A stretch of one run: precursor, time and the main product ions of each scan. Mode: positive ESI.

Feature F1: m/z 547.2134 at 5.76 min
135.043:3 / 152.072:3 / 153.058:4 / 154.058:3 / 271.076:2 / 288.090:2 / 374.229:3 / 396.220:2 / 436.277:2 / 509.262:6 / 544.307:3 / 545.239:100

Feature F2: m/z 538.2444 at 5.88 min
135.043:29 / 153.099:32 / 154.066:25 / 188.146:30 / 247.938:25 / 249.178:35 / 300.135:26 / 311.213:25 / 343.214:36 / 344.200:28 / 349.266:41 / 382.266:25 / 406.221:28 / 426.249:25 / 458.278:100 / 480.183:34 / 483.228:27 / 509.257:28

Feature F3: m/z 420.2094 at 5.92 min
170.995:12 / 179.051:11 / 217.114:10 / 223.121:15 / 238.094:21 / 239.105:18 / 239.150:20 / 322.191:100 / 323.194:21 / 337.262:11 / 357.111:11 / 388.192:11 / 390.269:42 / 391.165:11 / 391.276:11 / 396.300:78 / 409.207:11 / 418.706:11

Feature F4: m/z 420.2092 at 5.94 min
138.831:28 / 188.130:21 / 211.002:21 / 239.103:34 / 240.110:34 / 247.143:23 / 253.163:36 / 260.175:21 / 299.157:21 / 318.267:24 / 322.191:100 / 323.194:61 / 337.263:38 / 348.169:31 / 367.051:23 / 379.284:21 / 390.265:24 / 396.298:92

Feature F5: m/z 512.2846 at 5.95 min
177.890:39 / 271.119:68 / 282.284:38 / 283.147:54 / 299.164:48 / 344.193:49 / 345.191:62 / 376.035:41 / 381.250:100 / 384.179:43 / 387.706:40 / 432.161:36 / 436.354:43 / 456.255:39 / 473.703:39 / 475.685:41 / 498.994:40 / 510.303:40

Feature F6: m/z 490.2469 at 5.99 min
144.176:29 / 165.110:36 / 203.114:28 / 214.122:30 / 329.259:40 / 330.262:37 / 360.221:100 / 375.241:31 / 402.181:29 / 403.651:32 / 406.184:29 / 424.181:36 / 470.299:42 / 472.261:30 / 473.296:56 / 477.227:28 / 487.310:30 / 488.313:47

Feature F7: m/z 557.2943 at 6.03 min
369.159:5 / 373.266:5 / 381.256:6 / 382.239:8 / 384.234:6 / 414.264:11 / 422.907:5 / 425.206:6 / 440.224:7 / 495.282:13 / 505.188:5 / 514.213:11 / 515.215:15 / 516.207:6 / 527.308:100 / 528.309:30 / 529.309:9 / 554.319:5

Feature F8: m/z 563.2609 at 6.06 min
135.043:51 / 166.085:98 / 167.071:37 / 208.090:33 / 218.086:32 / 236.094:54 / 294.877:31 / 359.164:31 / 374.238:51 / 404.279:100 / 427.270:38 / 428.285:28 / 495.670:30 / 502.307:29 / 512.388:29 / 527.308:57 / 531.125:37 / 560.257:34

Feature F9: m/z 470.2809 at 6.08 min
217.134:2 / 257.173:2 / 285.195:3 / 329.260:14 / 330.261:6 / 383.267:2 / 411.263:3 / 424.291:4 / 436.262:6 / 437.267:2 / 438.259:2 / 440.326:2 / 442.307:100 / 443.309:27 / 444.315:6 / 452.290:8 / 453.291:3 / 468.285:5

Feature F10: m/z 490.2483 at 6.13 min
145.065:61 / 164.107:100 / 332.223:51 / 360.216:74

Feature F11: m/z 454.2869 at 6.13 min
201.100:20 / 217.131:25 / 229.135:21 / 256.145:30 / 290.190:36 / 297.197:24 / 311.210:23 / 312.213:20 / 318.185:31 / 321.197:30 / 353.257:100 / 354.261:28 / 367.278:19 / 391.274:23 / 408.302:21 / 409.288:21 / 410.289:30 / 426.309:80

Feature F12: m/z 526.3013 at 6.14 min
99.090:53 / 156.018:48 / 165.075:62 / 183.858:52 / 192.098:55 / 223.131:100 / 269.095:48 / 292.908:67 / 345.187:60 / 355.203:61 / 377.205:70 / 377.956:48 / 383.392:62 / 390.235:77 / 395.404:57 / 418.185:48 / 422.276:51 / 521.273:66

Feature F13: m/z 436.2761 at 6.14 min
172.111:13 / 209.110:13 / 215.154:16 / 216.127:14 / 223.131:15 / 256.146:17 / 284.175:17 / 295.221:16 / 349.225:13 / 349.258:24 / 351.280:17 / 356.236:22 / 366.259:15 / 393.300:13 / 408.301:100 / 409.301:27 / 410.315:76 / 411.322:13

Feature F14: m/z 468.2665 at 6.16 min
135.081:24 / 199.054:32 / 200.055:15 / 201.049:20 / 212.084:20 / 230.093:45 / 231.100:15 / 269.165:12 / 285.193:13 / 329.260:61 / 383.270:13 / 386.204:24 / 400.222:30 / 436.261:100 / 437.266:33 / 438.257:52 / 442.307:54 / 443.310:13

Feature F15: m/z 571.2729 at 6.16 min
136.038:70 / 159.046:35 / 176.063:43 / 211.147:34 / 274.946:39 / 314.109:35 / 314.201:44 / 315.092:74 / 357.043:35 / 414.263:100 / 415.252:66 / 426.232:47 / 458.243:35 / 506.307:42 / 524.915:39 / 527.320:57 / 539.269:36 / 569.335:39

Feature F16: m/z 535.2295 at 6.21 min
120.047:100 / 135.045:79 / 145.042:63 / 146.096:57 / 152.070:90 / 171.024:53 / 289.082:54 / 293.214:57 / 372.210:54 / 386.236:78 / 426.246:63 / 455.270:77 / 458.238:57 / 481.217:69 / 500.285:69 / 504.222:54 / 516.215:58 / 533.242:98

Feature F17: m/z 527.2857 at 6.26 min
118.954:35 / 155.100:40 / 159.045:41 / 163.074:36 / 178.078:33 / 186.094:36 / 197.025:39 / 210.049:39 / 309.246:40 / 311.111:34 / 361.256:34 / 382.240:56 / 412.247:34 / 414.217:54 / 414.269:65 / 460.294:100 / 485.162:35 / 495.284:43

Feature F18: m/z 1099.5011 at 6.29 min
248.095:2 / 525.290:2 / 561.271:100 / 562.273:25 / 563.269:24 / 564.270:7

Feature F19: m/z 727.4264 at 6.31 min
175.156:82 / 185.104:70 / 235.144:80 / 248.205:86 / 262.127:84 / 284.213:100 / 348.001:75 / 356.205:77 / 407.217:77 / 454.315:84 / 460.299:77 / 462.290:77 / 510.264:77 / 540.684:79 / 548.724:84 / 602.466:73 / 638.291:82 / 655.393:75

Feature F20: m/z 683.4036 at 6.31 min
135.118:59 / 161.098:66 / 188.075:66 / 227.195:62 / 275.204:62 / 325.189:62 / 358.244:65 / 471.380:69 / 538.512:65 / 545.271:60 / 554.731:63 / 597.322:69 / 601.646:74 / 625.365:60 / 634.916:66 / 667.323:100 / 677.251:66 / 681.779:60

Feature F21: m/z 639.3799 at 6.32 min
152.005:60 / 190.089:63 / 199.097:71 / 209.093:63 / 260.105:100 / 263.134:63 / 300.108:56 / 337.278:70 / 354.184:60 / 388.168:56 / 395.096:63 / 422.792:69 / 425.169:56 / 438.735:64 / 492.282:56 / 505.841:60 / 548.790:58 / 605.744:62

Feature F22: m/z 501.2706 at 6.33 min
127.076:33 / 164.107:65 / 227.117:35 / 230.076:47 / 231.084:36 / 240.969:34 / 241.139:36 / 246.958:35 / 271.184:43 / 277.964:34 / 313.210:35 / 333.204:36 / 346.241:51 / 374.233:100 / 388.239:72 / 389.261:34 / 397.104:36 / 417.920:35

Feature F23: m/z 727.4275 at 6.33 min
122.102:71 / 166.092:67 / 228.071:61 / 243.111:61 / 259.130:61 / 274.151:66 / 290.932:66 / 291.972:67 / 339.196:66 / 356.205:80 / 382.901:63 / 460.294:91 / 461.298:100 / 508.777:64 / 534.069:61 / 543.242:90 / 600.197:69 / 662.309:61

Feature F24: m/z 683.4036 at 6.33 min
171.071:76 / 188.122:73 / 203.147:64 / 211.156:64 / 321.206:61 / 322.281:92 / 345.126:68 / 354.079:70 / 408.265:61 / 418.885:61 / 460.305:100 / 461.867:68 / 510.331:64 / 542.282:64 / 561.133:61 / 603.762:68 / 649.400:65 / 667.297:73

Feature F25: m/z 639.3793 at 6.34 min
135.049:91 / 195.119:84 / 256.130:79 / 261.152:91 / 262.114:75 / 263.163:89 / 271.148:89 / 279.988:84 / 283.147:80 / 312.063:77 / 331.253:73 / 354.191:77 / 359.141:84 / 491.302:79 / 524.126:98 / 624.494:79 / 637.170:80 / 637.357:100

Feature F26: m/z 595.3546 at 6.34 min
135.049:79 / 170.055:58 / 185.093:64 / 251.088:66 / 259.072:66 / 263.176:64 / 274.910:57 / 345.130:62 / 347.166:62 / 353.263:76 / 427.729:59 / 446.241:70 / 460.293:61 / 485.843:82 / 508.292:63 / 509.280:100 / 516.980:58 / 563.323:61

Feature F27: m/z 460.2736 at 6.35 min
136.078:66 / 161.133:58 / 175.955:52 / 216.136:58 / 219.095:70 / 240.015:63 / 245.157:77 / 298.122:75 / 299.728:52 / 322.149:69 / 346.229:56 / 351.045:55 / 381.174:56 / 385.206:76 / 409.050:100 / 442.252:66 / 445.138:99 / 458.277:86

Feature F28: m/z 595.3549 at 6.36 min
125.060:82 / 172.101:75 / 182.100:70 / 183.111:84 / 287.096:84 / 287.153:93 / 299.195:72 / 320.878:85 / 321.242:72 / 344.195:85 / 459.317:100 / 460.291:75 / 461.297:70 / 475.303:82 / 509.145:85 / 509.273:95 / 515.253:69 / 552.264:92

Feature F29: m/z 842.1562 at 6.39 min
283.053:10 / 313.171:11 / 375.099:27 / 394.081:12 / 450.087:12 / 460.289:12 / 607.091:11 / 702.201:18 / 744.566:12 / 746.194:100 / 747.196:36 / 748.194:38 / 749.188:19 / 806.210:33 / 807.207:30 / 808.219:26 / 809.213:14 / 838.444:12

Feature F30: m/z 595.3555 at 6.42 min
139.089:18 / 151.079:15 / 166.098:18 / 248.089:31 / 255.093:20 / 275.230:17 / 280.145:17 / 372.235:16 / 398.250:24 / 415.291:16 / 432.226:18 / 446.257:17 / 460.290:78 / 494.256:17 / 509.270:23 / 556.311:25 / 592.289:44 / 593.282:100

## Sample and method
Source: Cyanobacteria
MS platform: maXis
Study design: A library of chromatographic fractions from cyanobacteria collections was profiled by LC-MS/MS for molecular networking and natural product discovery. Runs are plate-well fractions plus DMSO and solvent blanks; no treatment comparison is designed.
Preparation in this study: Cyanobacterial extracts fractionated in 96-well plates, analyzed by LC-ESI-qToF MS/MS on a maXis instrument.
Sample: method: LC-ESI-qToF MS/MS, maXis
Dataset: Cyanobacteria
